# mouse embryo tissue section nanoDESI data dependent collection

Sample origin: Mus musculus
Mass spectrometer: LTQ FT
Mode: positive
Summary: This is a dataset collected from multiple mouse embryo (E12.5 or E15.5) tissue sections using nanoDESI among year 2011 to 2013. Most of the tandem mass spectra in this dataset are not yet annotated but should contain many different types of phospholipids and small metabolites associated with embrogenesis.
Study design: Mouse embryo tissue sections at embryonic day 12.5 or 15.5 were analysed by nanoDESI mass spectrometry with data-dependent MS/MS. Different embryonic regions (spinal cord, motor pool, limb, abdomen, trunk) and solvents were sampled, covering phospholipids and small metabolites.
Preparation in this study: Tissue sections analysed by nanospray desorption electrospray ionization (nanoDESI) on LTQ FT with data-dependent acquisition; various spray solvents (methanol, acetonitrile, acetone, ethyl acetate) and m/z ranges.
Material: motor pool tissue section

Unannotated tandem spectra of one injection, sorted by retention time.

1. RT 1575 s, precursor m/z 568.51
{294.7333, 20}
{306.8258, 12}
{309.2517, 36}
{386.2497, 19}
{391.9280, 10}
{418.2231, 20}
{427.0886, 100}
{427.7116, 41}
{436.2274, 10}
{470.8670, 17}
{479.3585, 14}
{508.8168, 13}
{533.4221, 23}
{534.2051, 17}
{536.6193, 15}
{549.3378, 30}
{550.4128, 40}
{557.4576, 15}

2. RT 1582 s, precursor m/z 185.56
{70.9812, 8}
{71.9721, 39}
{83.9442, 17}
{89.1126, 10}
{100.8898, 12}
{107.9325, 9}
{111.0701, 25}
{121.0499, 7}
{127.0970, 8}
{129.0431, 11}
{135.0942, 7}
{150.1268, 7}
{154.1124, 12}
{155.0561, 21}
{157.0728, 46}
{167.1030, 100}
{168.0752, 20}
{169.1027, 29}

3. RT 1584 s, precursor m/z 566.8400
{340.4169, 16}
{420.4902, 13}
{479.2054, 26}
{494.4726, 15}
{506.6653, 14}
{507.5607, 41}
{508.5728, 20}
{519.5432, 13}
{521.3627, 32}
{534.4952, 17}
{535.5557, 22}
{537.4196, 14}
{539.1235, 28}
{547.4519, 56}
{548.5765, 68}
{549.3809, 100}
{550.5409, 22}
{552.0427, 14}

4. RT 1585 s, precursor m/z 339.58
{172.1243, 5}
{222.2258, 5}
{250.0071, 6}
{251.2544, 7}
{265.2164, 7}
{278.3356, 8}
{279.2540, 9}
{281.0550, 6}
{292.2770, 8}
{293.1366, 11}
{302.3345, 5}
{306.2569, 25}
{307.2715, 17}
{310.1234, 8}
{311.2050, 5}
{320.3106, 100}
{321.3583, 52}
{322.2485, 9}

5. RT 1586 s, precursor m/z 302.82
{172.0205, 3}
{188.1773, 4}
{198.1867, 4}
{233.2266, 5}
{239.9011, 21}
{243.1162, 5}
{244.0641, 6}
{250.2280, 100}
{251.2309, 4}
{256.1395, 4}
{257.1817, 13}
{258.9297, 7}
{260.3286, 3}
{266.1412, 30}
{274.0975, 7}
{275.0789, 5}
{288.2384, 82}
{291.0651, 8}

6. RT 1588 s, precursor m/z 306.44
{180.1128, 4}
{200.8320, 6}
{259.1832, 13}
{260.3070, 2}
{261.0367, 3}
{277.1392, 100}
{278.1954, 13}
{279.2545, 2}
{289.2422, 3}

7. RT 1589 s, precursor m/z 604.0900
{309.1720, 17}
{320.8203, 23}
{385.0306, 21}
{437.3788, 26}
{438.4761, 18}
{462.7424, 19}
{528.9156, 39}
{529.6124, 38}
{531.3868, 24}
{545.3008, 20}
{557.5066, 24}
{559.3168, 16}
{571.6535, 23}
{574.2533, 18}
{575.2458, 100}
{584.5942, 22}
{585.5024, 72}
{586.5468, 52}

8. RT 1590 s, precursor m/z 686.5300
{403.2913, 38}
{431.1280, 27}
{437.3639, 22}
{597.4440, 31}
{599.5660, 26}
{625.4022, 36}
{627.3735, 67}
{628.3835, 34}
{629.5273, 27}
{639.3835, 43}
{641.3198, 32}
{653.3583, 31}
{654.5723, 27}
{655.3701, 29}
{657.4322, 23}
{667.5474, 99}
{668.6276, 100}
{669.6708, 81}

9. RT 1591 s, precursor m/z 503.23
{220.2415, 14}
{302.7754, 19}
{304.7948, 12}
{321.3968, 53}
{330.3684, 12}
{360.7122, 17}
{362.3340, 31}
{386.7535, 14}
{402.1344, 15}
{445.4475, 23}
{458.3996, 21}
{459.1596, 18}
{469.8820, 14}
{471.4656, 22}
{481.8069, 15}
{484.6752, 23}
{485.4856, 100}
{486.5586, 52}

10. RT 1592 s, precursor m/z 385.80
{287.1499, 8}
{294.1707, 12}
{295.2509, 8}
{305.1267, 40}
{306.1082, 8}
{307.1915, 12}
{320.8509, 13}
{321.9488, 33}
{323.1453, 10}
{324.3711, 45}
{325.3365, 27}
{345.2934, 11}
{349.9544, 100}
{351.0651, 11}
{354.0425, 8}
{358.2527, 9}
{368.1135, 40}
{369.1518, 17}

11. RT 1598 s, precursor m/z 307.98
{137.0722, 46}
{183.1570, 9}
{195.1774, 6}
{208.1771, 5}
{228.9987, 5}
{234.1206, 10}
{236.2668, 11}
{247.1277, 5}
{249.2299, 4}
{251.1177, 4}
{261.1526, 8}
{262.1259, 100}
{263.2146, 11}
{279.1768, 15}
{280.2182, 89}
{281.1722, 6}
{290.1660, 24}
{291.2166, 3}

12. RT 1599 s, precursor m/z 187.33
{71.0913, 6}
{82.0541, 4}
{83.9966, 33}
{93.0381, 63}
{98.9619, 6}
{117.0840, 14}
{130.1326, 100}
{130.8946, 29}
{136.1479, 10}
{137.1300, 7}
{141.0565, 9}
{142.1042, 7}
{155.9281, 9}
{160.0570, 5}
{168.9939, 62}
{170.1084, 13}

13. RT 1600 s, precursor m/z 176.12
{59.9700, 51}
{69.9790, 9}
{112.0122, 8}
{114.1443, 4}
{116.0816, 41}
{128.9164, 30}
{130.1299, 30}
{140.1327, 3}
{157.0704, 72}
{158.0252, 100}
{159.1267, 3}

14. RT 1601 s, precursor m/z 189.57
{57.9586, 3}
{60.0544, 7}
{115.9270, 2}
{126.0796, 3}
{126.9877, 3}
{129.0287, 3}
{130.0787, 26}
{143.0313, 6}
{144.0912, 100}
{145.0571, 9}
{157.2036, 2}
{160.9765, 5}
{171.1288, 5}
{172.1389, 80}

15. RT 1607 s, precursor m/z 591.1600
{305.1962, 8}
{306.2568, 16}
{307.1682, 9}
{308.2147, 100}
{309.2531, 21}
{389.2493, 8}
{530.5145, 12}
{531.3545, 12}
{532.5240, 12}
{544.4393, 16}
{545.7028, 15}
{546.5067, 12}
{547.5208, 10}
{558.5159, 11}
{559.5812, 15}
{560.2339, 8}
{572.4537, 35}
{573.6107, 61}

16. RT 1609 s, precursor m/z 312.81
{222.1233, 42}
{238.0730, 21}
{248.2277, 5}
{250.1214, 37}
{252.1182, 8}
{253.1491, 7}
{254.2341, 10}
{266.1091, 20}
{267.0575, 5}
{268.2247, 12}
{269.0325, 6}
{271.1520, 8}
{280.1713, 42}
{281.1555, 5}
{282.1670, 12}
{284.2179, 12}
{294.1423, 100}
{295.1365, 25}

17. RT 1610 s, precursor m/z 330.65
{108.0048, 6}
{148.0310, 29}
{201.0771, 3}
{205.0160, 15}
{206.0964, 100}
{252.2363, 8}
{261.0618, 9}
{269.2498, 3}
{273.1987, 13}
{283.1858, 3}
{284.3319, 7}
{285.1978, 8}
{287.3269, 6}
{300.2467, 3}
{303.1627, 7}
{311.2901, 7}
{312.2644, 10}
{313.2346, 8}

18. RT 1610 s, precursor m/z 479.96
{223.2075, 9}
{282.9159, 11}
{331.3786, 7}
{338.2910, 8}
{345.1307, 12}
{374.0764, 7}
{379.2459, 8}
{421.2893, 18}
{433.3476, 21}
{435.3537, 13}
{443.4316, 15}
{447.3006, 32}
{448.5337, 11}
{451.3298, 15}
{460.7475, 55}
{461.5546, 100}
{462.5235, 23}
{463.4631, 10}

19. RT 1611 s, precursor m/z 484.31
{302.1947, 23}
{317.1521, 18}
{343.0352, 38}
{343.9634, 44}
{393.1622, 20}
{411.3651, 20}
{423.3540, 17}
{425.5145, 17}
{437.8739, 19}
{439.4424, 27}
{440.3549, 27}
{451.3427, 38}
{453.4003, 20}
{454.3440, 20}
{455.2463, 36}
{465.3858, 100}
{466.3564, 48}
{467.5072, 43}

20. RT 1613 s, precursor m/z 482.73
{340.1563, 24}
{340.8088, 100}
{341.8757, 19}
{356.8969, 36}
{393.3005, 19}
{403.2634, 18}
{410.2155, 19}
{421.4833, 22}
{423.3018, 27}
{425.4171, 21}
{436.1193, 20}
{437.3269, 32}
{450.3177, 24}
{451.2527, 25}
{463.4543, 28}
{464.4283, 53}
{465.3552, 71}
{481.2206, 21}

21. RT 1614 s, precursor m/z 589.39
{305.2254, 100}
{306.2428, 93}
{307.2401, 68}
{314.8765, 13}
{361.0518, 4}
{383.3212, 3}
{385.7006, 4}
{389.2267, 3}
{443.3401, 3}
{447.9050, 5}
{463.4669, 4}
{466.0496, 4}
{489.3425, 5}
{516.5016, 3}
{527.1812, 6}
{529.3722, 4}
{542.6361, 8}
{571.5195, 14}

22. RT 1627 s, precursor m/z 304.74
{147.8136, 3}
{205.1537, 2}
{224.9369, 12}
{225.9791, 11}
{234.8588, 4}
{239.8227, 3}
{245.8387, 3}
{246.7312, 2}
{252.0392, 3}
{259.2162, 10}
{269.0295, 7}
{270.1103, 3}
{272.2465, 2}
{277.1660, 100}
{287.0179, 6}
{289.1150, 3}

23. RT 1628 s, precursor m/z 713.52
{430.2118, 100}
{431.2423, 23}
{601.3304, 21}
{625.3347, 25}
{651.4974, 22}
{653.5177, 29}
{655.5453, 29}
{667.5131, 69}
{668.5669, 30}
{669.4892, 34}
{679.6957, 30}
{681.3190, 34}
{682.4165, 21}
{685.2338, 31}
{686.3888, 23}
{694.5813, 55}
{695.5966, 72}
{696.6633, 47}

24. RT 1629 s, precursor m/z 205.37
{122.9644, 7}
{130.9950, 7}
{139.0547, 7}
{146.9484, 100}
{147.9910, 14}
{153.1625, 26}
{159.1403, 8}
{160.1418, 12}
{162.1017, 38}
{169.0990, 12}
{175.1551, 9}
{177.1598, 40}
{177.9910, 9}
{183.9291, 8}
{187.1083, 13}
{188.1032, 9}
{191.1603, 50}
{199.9103, 14}

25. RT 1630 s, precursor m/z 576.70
{295.3328, 12}
{341.1528, 12}
{465.0566, 10}
{502.2871, 18}
{503.2960, 9}
{515.5355, 9}
{517.5441, 9}
{518.3850, 12}
{529.4441, 9}
{531.2658, 12}
{532.2346, 10}
{533.3398, 30}
{544.1970, 100}
{545.3123, 27}
{557.6040, 22}
{558.7261, 49}
{559.5158, 50}
{560.4125, 9}

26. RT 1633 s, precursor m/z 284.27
{125.9722, 8}
{154.0990, 5}
{158.0340, 100}
{159.0668, 6}
{177.1657, 6}
{207.1061, 8}
{209.0710, 20}
{223.2408, 5}
{225.0264, 7}
{236.9902, 54}
{237.9356, 9}
{239.1361, 6}
{251.2230, 22}
{253.2451, 22}
{255.1180, 22}
{256.1373, 7}
{265.2336, 20}
{266.2283, 15}

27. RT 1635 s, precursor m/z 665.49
{391.6702, 22}
{413.0305, 15}
{414.1756, 31}
{495.2965, 20}
{523.4321, 18}
{546.1887, 17}
{552.4766, 23}
{557.6556, 16}
{608.4327, 100}
{609.5902, 44}
{617.9872, 28}
{622.3749, 18}
{634.2898, 25}
{636.2437, 46}
{637.5148, 26}
{646.6868, 60}
{647.4410, 93}
{648.3647, 68}

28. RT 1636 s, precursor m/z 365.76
{127.0323, 3}
{155.0493, 5}
{183.0420, 100}
{184.1315, 3}
{203.0758, 3}
{205.0194, 18}
{262.2009, 15}
{263.2841, 3}
{287.0787, 7}
{294.3649, 8}
{302.1174, 2}
{305.2084, 3}
{307.3326, 14}
{308.3109, 7}
{312.8179, 3}
{347.1863, 4}
{348.2086, 2}
{350.8005, 5}

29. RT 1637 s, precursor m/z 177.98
{88.9893, 100}
{89.9941, 3}
{94.9791, 3}
{99.0407, 4}
{107.0268, 8}
{121.1472, 25}
{125.0058, 5}
{130.1047, 4}
{131.1301, 13}
{133.0979, 8}
{133.9092, 7}
{135.1256, 6}
{149.1140, 28}
{150.0658, 5}
{160.1696, 23}
{161.0846, 18}
{162.9402, 33}
{163.9364, 4}

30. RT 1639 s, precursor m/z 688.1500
{305.1455, 19}
{321.3090, 21}
{389.2335, 43}
{405.3294, 68}
{437.3615, 19}
{503.1659, 17}
{505.3900, 18}
{627.4739, 18}
{628.5518, 39}
{629.5239, 35}
{641.6781, 21}
{643.4224, 20}
{644.4952, 18}
{655.4065, 27}
{668.5492, 38}
{669.5229, 100}
{670.5993, 66}
{671.5712, 47}

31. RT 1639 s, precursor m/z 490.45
{305.2444, 26}
{308.2349, 76}
{320.9702, 14}
{348.2552, 30}
{389.4472, 14}
{401.3517, 18}
{411.1767, 22}
{429.3200, 18}
{431.3418, 44}
{433.4319, 36}
{443.3590, 27}
{445.3503, 42}
{447.3861, 24}
{459.4008, 46}
{461.5035, 16}
{471.4134, 85}
{472.4053, 48}
{473.3233, 100}

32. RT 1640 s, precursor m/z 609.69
{463.3922, 29}
{519.3352, 19}
{546.9456, 20}
{548.6711, 24}
{549.3723, 19}
{551.5609, 24}
{552.4443, 19}
{563.3910, 33}
{565.3844, 27}
{572.4376, 21}
{576.3485, 24}
{577.4399, 53}
{580.3456, 22}
{586.4131, 22}
{590.5172, 100}
{591.2466, 48}
{591.9187, 62}
{592.8535, 30}

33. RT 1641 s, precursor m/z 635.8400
{353.2988, 14}
{509.3665, 24}
{573.4735, 11}
{574.4119, 13}
{575.4631, 28}
{576.4531, 11}
{577.4852, 12}
{588.5565, 16}
{589.5093, 16}
{590.5786, 19}
{591.5001, 14}
{602.5319, 17}
{603.5609, 21}
{605.7836, 12}
{608.1855, 17}
{616.5493, 50}
{617.4454, 100}
{618.5016, 39}

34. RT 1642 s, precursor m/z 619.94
{305.2828, 46}
{308.0051, 17}
{337.2922, 91}
{338.2838, 19}
{418.9152, 15}
{477.2788, 42}
{477.8834, 100}
{478.7843, 69}
{530.8816, 20}
{559.5549, 29}
{560.5812, 18}
{561.5530, 18}
{573.0620, 14}
{586.7894, 20}
{600.6934, 40}
{601.4785, 44}
{602.5698, 45}
{603.4050, 54}

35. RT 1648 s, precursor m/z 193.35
{71.0458, 16}
{107.9764, 21}
{109.0859, 14}
{119.0284, 61}
{125.9767, 20}
{135.0438, 42}
{154.8445, 35}
{161.0494, 25}
{165.0539, 41}
{166.0410, 100}
{173.0802, 29}
{175.1642, 69}
{175.9561, 23}
{176.7928, 20}
{177.9934, 18}
{179.0462, 18}
{179.9644, 11}
{184.0362, 21}

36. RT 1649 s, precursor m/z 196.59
{123.0984, 3}
{136.8622, 3}
{137.9654, 4}
{149.9288, 4}
{150.9491, 3}
{151.9759, 100}
{152.9508, 7}
{158.9967, 7}
{165.1591, 7}
{166.1190, 5}
{167.0297, 8}
{167.9307, 4}
{169.2165, 5}
{175.1845, 42}
{176.0246, 6}
{178.0382, 7}
{179.2232, 36}
{182.1006, 3}

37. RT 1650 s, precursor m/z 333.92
{136.1284, 9}
{148.1150, 8}
{201.0999, 7}
{208.1586, 16}
{261.0656, 100}
{262.1394, 8}
{275.2387, 10}
{277.2317, 5}
{287.1034, 15}
{288.1451, 5}
{290.0267, 7}
{294.2288, 56}
{301.2051, 4}
{302.9037, 13}
{305.2025, 18}
{315.3576, 7}
{316.2291, 5}
{317.3767, 4}

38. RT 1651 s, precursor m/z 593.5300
{309.0363, 9}
{311.2035, 12}
{356.2394, 12}
{435.7971, 28}
{451.8797, 100}
{452.8198, 11}
{492.9637, 14}
{504.8893, 12}
{505.6627, 9}
{519.0991, 12}
{520.6990, 17}
{533.0284, 13}
{546.3542, 30}
{547.5455, 11}
{574.5593, 25}
{575.5022, 34}
{576.2457, 29}
{576.8568, 10}

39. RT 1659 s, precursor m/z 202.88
{72.0412, 3}
{88.0696, 4}
{112.0296, 9}
{115.0816, 4}
{116.0798, 6}
{134.9971, 15}
{157.0291, 5}
{159.1000, 9}
{165.2054, 3}
{170.0603, 3}
{171.0121, 12}
{172.0551, 3}
{173.1448, 7}
{175.1395, 8}
{181.7777, 100}
{185.2036, 26}
{188.1445, 9}
{190.9341, 5}

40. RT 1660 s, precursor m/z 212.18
{84.0493, 21}
{123.1399, 56}
{139.0405, 83}
{151.0614, 30}
{152.1238, 46}
{153.1093, 45}
{169.0251, 44}
{175.0995, 44}
{175.8493, 35}
{179.0419, 20}
{180.0946, 27}
{181.9550, 36}
{183.1354, 22}
{184.2236, 21}
{191.0084, 59}
{193.0639, 54}
{194.1065, 52}
{195.1545, 100}

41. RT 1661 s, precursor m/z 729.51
{430.3232, 17}
{431.3571, 12}
{624.3428, 15}
{654.1706, 28}
{656.2751, 14}
{669.4091, 18}
{670.4865, 14}
{671.5576, 30}
{672.5527, 12}
{683.6003, 16}
{684.5125, 19}
{693.7945, 15}
{700.2751, 100}
{701.2844, 34}
{709.6237, 13}
{710.7430, 30}
{711.6666, 37}
{712.7235, 26}

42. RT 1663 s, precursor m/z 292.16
{166.1433, 21}
{175.1682, 10}
{193.0857, 7}
{209.1722, 8}
{209.9335, 12}
{217.2470, 11}
{237.2659, 11}
{245.1334, 11}
{246.9533, 100}
{248.0131, 25}
{249.0108, 7}
{259.3033, 11}
{260.9651, 22}
{263.1374, 29}
{264.3207, 33}
{273.2748, 31}
{275.2205, 13}
{282.2642, 12}

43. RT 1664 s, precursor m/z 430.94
{289.8690, 2}
{305.1599, 4}
{326.1324, 12}
{327.1500, 2}
{340.1176, 5}
{358.1797, 5}
{402.1782, 100}
{403.1692, 19}
{404.2161, 3}
{413.0157, 3}

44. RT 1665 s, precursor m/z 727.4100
{308.2632, 8}
{373.2115, 10}
{430.3020, 11}
{433.3035, 8}
{477.2913, 9}
{509.2174, 10}
{555.3030, 14}
{563.3215, 8}
{607.1558, 10}
{609.3491, 11}
{623.3203, 30}
{653.1874, 43}
{654.2294, 18}
{655.2953, 25}
{699.3287, 100}
{700.3122, 33}
{708.3524, 13}
{709.5110, 11}

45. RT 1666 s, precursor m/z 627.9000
{309.7732, 45}
{313.2872, 43}
{345.1778, 85}
{350.8087, 74}
{420.0869, 56}
{422.2716, 65}
{442.9114, 46}
{485.5540, 44}
{560.8848, 66}
{567.3582, 45}
{595.4145, 74}
{605.5095, 79}
{607.5156, 46}
{608.8406, 46}
{609.4677, 78}
{610.4231, 52}
{611.5363, 100}
{617.9858, 81}

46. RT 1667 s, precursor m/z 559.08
{305.1385, 6}
{306.2011, 5}
{320.2419, 28}
{321.3381, 10}
{333.2972, 7}
{387.2156, 100}
{388.2339, 11}
{433.2612, 24}
{434.3866, 10}
{486.2276, 10}
{502.4407, 4}
{512.2203, 37}
{513.2537, 16}
{530.2593, 93}
{531.4202, 30}
{540.1895, 6}
{541.3686, 11}
{557.5757, 14}

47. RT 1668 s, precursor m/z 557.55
{275.0455, 5}
{305.2111, 7}
{308.2116, 5}
{320.2073, 20}
{321.3500, 8}
{333.3682, 5}
{359.3434, 7}
{371.3142, 5}
{387.3131, 100}
{433.3804, 27}
{486.3564, 14}
{512.3639, 27}
{528.2003, 43}
{529.3619, 9}
{530.3496, 71}
{531.3755, 10}
{539.4645, 6}
{540.1350, 12}

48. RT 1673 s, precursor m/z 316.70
{117.1419, 14}
{207.0183, 9}
{226.1164, 14}
{235.9420, 11}
{238.0180, 22}
{245.1044, 11}
{253.1106, 9}
{267.2916, 9}
{271.2100, 9}
{273.2391, 15}
{274.7744, 8}
{280.1966, 10}
{283.1951, 12}
{284.1535, 9}
{287.0656, 14}
{288.1195, 22}
{288.9979, 24}
{299.1727, 100}

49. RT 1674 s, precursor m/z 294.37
{215.8615, 23}
{220.0853, 22}
{221.0482, 26}
{228.7894, 30}
{235.1564, 40}
{237.1496, 23}
{242.1006, 58}
{249.1384, 40}
{250.9954, 69}
{257.8957, 39}
{262.0412, 23}
{263.1621, 89}
{265.1162, 28}
{267.2457, 30}
{277.2115, 29}
{280.2402, 100}
{281.0739, 50}
{289.2460, 24}

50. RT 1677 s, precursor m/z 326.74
{214.9749, 3}
{252.1216, 7}
{256.0150, 2}
{263.0734, 6}
{264.0941, 3}
{266.0895, 2}
{280.1062, 10}
{283.2392, 3}
{287.1029, 7}
{290.9894, 13}
{292.0374, 2}
{294.1886, 100}
{295.2507, 3}
{309.2600, 24}

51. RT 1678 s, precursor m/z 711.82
{429.2141, 19}
{473.4235, 38}
{651.5267, 29}
{652.5061, 27}
{653.6024, 21}
{665.4376, 24}
{666.3257, 29}
{667.4309, 54}
{678.7183, 35}
{679.6094, 60}
{682.3533, 55}
{683.4308, 56}
{684.4967, 26}
{685.6059, 19}
{692.5275, 100}
{693.5742, 92}
{694.5627, 34}
{695.6395, 26}

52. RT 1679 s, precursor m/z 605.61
{323.3447, 62}
{448.1491, 27}
{530.3313, 34}
{531.2906, 19}
{545.5187, 19}
{546.4443, 28}
{547.4830, 20}
{558.4110, 25}
{559.3610, 29}
{560.4269, 20}
{561.3224, 32}
{572.4249, 25}
{573.5083, 31}
{576.3545, 37}
{577.3735, 20}
{586.5244, 91}
{587.4574, 100}
{588.3909, 23}

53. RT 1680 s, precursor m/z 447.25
{304.6727, 44}
{305.2939, 100}
{306.2717, 27}
{360.3721, 20}
{368.1460, 31}
{387.2295, 27}
{389.4174, 44}
{397.0228, 100}
{401.4060, 23}
{403.4849, 21}
{411.1918, 96}
{414.0511, 45}
{415.2557, 20}
{418.0547, 46}
{419.1427, 26}
{428.2434, 26}
{429.2473, 54}
{430.0833, 46}

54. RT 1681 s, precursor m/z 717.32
{350.9213, 26}
{377.2890, 23}
{434.3460, 18}
{456.8564, 25}
{496.3633, 19}
{655.9982, 19}
{657.6830, 30}
{658.5562, 29}
{659.4885, 22}
{669.8491, 21}
{670.8339, 20}
{686.3099, 21}
{687.2204, 19}
{696.7110, 22}
{697.7484, 26}
{698.8998, 57}
{700.0135, 100}
{715.5826, 30}

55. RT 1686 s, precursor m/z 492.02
{305.1721, 53}
{308.2496, 27}
{309.1821, 68}
{350.4052, 100}
{351.1198, 61}
{351.8630, 37}
{364.8623, 48}
{381.2834, 36}
{413.3996, 74}
{431.2795, 41}
{433.3062, 62}
{434.2949, 33}
{451.9776, 31}
{452.8528, 42}
{459.2881, 41}
{473.2921, 99}
{474.3605, 70}
{475.2747, 43}

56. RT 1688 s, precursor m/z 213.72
{116.0753, 6}
{134.8230, 6}
{142.8591, 5}
{151.1822, 5}
{153.1212, 9}
{154.1137, 5}
{155.1029, 11}
{165.1515, 5}
{167.0346, 9}
{168.9619, 92}
{169.9296, 40}
{173.8327, 4}
{181.0312, 23}
{184.9901, 12}
{192.0692, 100}
{195.0653, 28}
{196.0781, 12}
{197.1104, 5}

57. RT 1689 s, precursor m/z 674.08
{305.1600, 36}
{306.1928, 14}
{307.1841, 7}
{308.3227, 5}
{389.2012, 60}
{390.1748, 66}
{391.1832, 100}
{531.6478, 8}
{532.5942, 13}
{613.3665, 13}
{614.4425, 6}
{615.4183, 11}
{633.6654, 6}
{641.4413, 8}
{654.5344, 13}
{655.5236, 20}
{656.6741, 16}
{658.5123, 5}

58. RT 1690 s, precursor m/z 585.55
{210.0055, 29}
{345.0498, 19}
{409.3033, 25}
{435.2393, 22}
{461.3032, 33}
{498.3341, 26}
{513.2888, 32}
{525.6047, 19}
{527.1650, 30}
{538.5898, 20}
{541.2980, 19}
{552.3209, 23}
{553.7064, 34}
{557.1844, 28}
{558.2665, 31}
{566.7374, 28}
{567.4066, 100}
{568.5547, 36}

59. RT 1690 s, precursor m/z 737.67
{276.1005, 48}
{418.0184, 39}
{455.3107, 100}
{475.3099, 29}
{476.3426, 32}
{567.2764, 22}
{568.7080, 32}
{569.5165, 61}
{637.8718, 21}
{646.5365, 33}
{647.7433, 41}
{648.4952, 36}
{656.9416, 27}
{679.2732, 22}
{692.4694, 23}
{704.5793, 20}
{711.8597, 46}
{718.5956, 27}

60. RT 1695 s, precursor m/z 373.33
{249.1056, 24}
{261.1540, 18}
{269.1790, 25}
{273.2107, 19}
{280.0689, 20}
{294.0324, 41}
{306.0253, 19}
{313.3119, 66}
{315.0766, 26}
{327.3054, 24}
{328.1901, 27}
{329.2902, 17}
{341.2452, 49}
{342.8527, 38}
{345.1435, 43}
{354.1270, 43}
{355.2162, 100}
{363.0958, 24}
